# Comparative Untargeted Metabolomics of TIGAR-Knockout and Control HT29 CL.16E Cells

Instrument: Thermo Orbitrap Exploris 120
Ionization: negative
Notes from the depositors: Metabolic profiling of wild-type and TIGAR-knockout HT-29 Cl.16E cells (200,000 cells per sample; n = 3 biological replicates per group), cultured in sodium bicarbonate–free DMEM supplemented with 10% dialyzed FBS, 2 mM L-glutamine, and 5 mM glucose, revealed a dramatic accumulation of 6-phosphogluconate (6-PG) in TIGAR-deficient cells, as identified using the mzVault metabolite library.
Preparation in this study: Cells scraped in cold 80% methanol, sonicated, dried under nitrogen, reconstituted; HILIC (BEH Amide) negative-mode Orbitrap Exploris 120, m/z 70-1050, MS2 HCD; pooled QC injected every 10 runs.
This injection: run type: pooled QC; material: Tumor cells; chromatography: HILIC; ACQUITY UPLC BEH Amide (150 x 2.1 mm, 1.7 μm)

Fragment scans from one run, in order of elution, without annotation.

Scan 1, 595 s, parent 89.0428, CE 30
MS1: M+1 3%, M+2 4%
LARGE (> 10 %): 43.019 / 89.043 | SMALL (≤ 10 %): 48.915 / 71.877

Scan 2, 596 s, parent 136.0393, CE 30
LARGE (> 10 %): 109.942

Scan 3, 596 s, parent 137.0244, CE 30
LARGE (> 10 %): 109.942 / 111.937 | SMALL (≤ 10 %): 66.010 / 94.980 / 110.947

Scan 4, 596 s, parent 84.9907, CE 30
LARGE (> 10 %): 40.007 / 41.003 / 41.014 / 41.999 / 84.991 | SMALL (≤ 10 %): 57.993 / 59.901

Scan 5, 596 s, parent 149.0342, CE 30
LARGE (> 10 %): 41.999 / 66.010 / 78.959 / 80.965 / 108.022 / 108.031 / 114.937

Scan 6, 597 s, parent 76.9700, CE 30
LARGE (> 10 %): 76.970

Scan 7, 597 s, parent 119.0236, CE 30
LARGE (> 10 %): 76.970 / 93.021 / 94.981 / 101.006 | SMALL (≤ 10 %): 44.998 / 60.975 / 61.988 / 66.010 / 73.030 / 77.970 / 89.024 / 117.002

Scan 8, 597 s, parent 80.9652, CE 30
LARGE (> 10 %): 80.965 | SMALL (≤ 10 %): 40.019 / 52.001

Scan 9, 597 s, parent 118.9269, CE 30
LARGE (> 10 %): 76.970 / 94.981 / 101.006 | SMALL (≤ 10 %): 44.998 / 60.975 / 61.988 / 66.010 / 73.029 / 89.024 / 93.021 / 117.001 / 118.927

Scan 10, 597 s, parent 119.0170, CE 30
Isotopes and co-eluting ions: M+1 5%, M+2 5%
LARGE (> 10 %): 41.999 / 61.988 / 66.010 / 76.970 / 77.970 / 78.967 / 79.958 / 93.021 | SMALL (≤ 10 %): 41.015 / 51.980 / 67.017 / 79.030 / 96.978 / 102.006

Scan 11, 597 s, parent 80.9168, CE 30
LARGE (> 10 %): 80.917 | SMALL (≤ 10 %): 40.019

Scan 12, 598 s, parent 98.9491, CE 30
LARGE (> 10 %): 41.998 / 98.949 | SMALL (≤ 10 %): 78.879 / 82.891

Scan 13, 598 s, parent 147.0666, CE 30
LARGE (> 10 %): 61.988 / 66.010 / 78.959 / 92.013 / 119.024 | SMALL (≤ 10 %): 41.999 / 68.996 / 110.073 / 145.027 / 147.068

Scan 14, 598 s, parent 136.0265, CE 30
LARGE (> 10 %): 109.942 | SMALL (≤ 10 %): 66.010 / 136.027

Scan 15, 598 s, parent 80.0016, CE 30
LARGE (> 10 %): 40.019 / 80.002

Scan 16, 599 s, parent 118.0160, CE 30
LARGE (> 10 %): 76.970 / 94.981 / 101.007 / 118.016 | SMALL (≤ 10 %): 44.998 / 60.975 / 66.010 / 73.030 / 90.010 / 99.926

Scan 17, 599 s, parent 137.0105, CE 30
LARGE (> 10 %): 109.942 / 111.937 | SMALL (≤ 10 %): 66.010 / 94.981 / 110.946 / 137.011

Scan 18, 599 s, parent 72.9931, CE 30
LARGE (> 10 %): 44.998 / 72.993

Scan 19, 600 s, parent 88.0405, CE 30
LARGE (> 10 %): 41.999 / 43.019 / 44.014 / 59.062 / 88.040
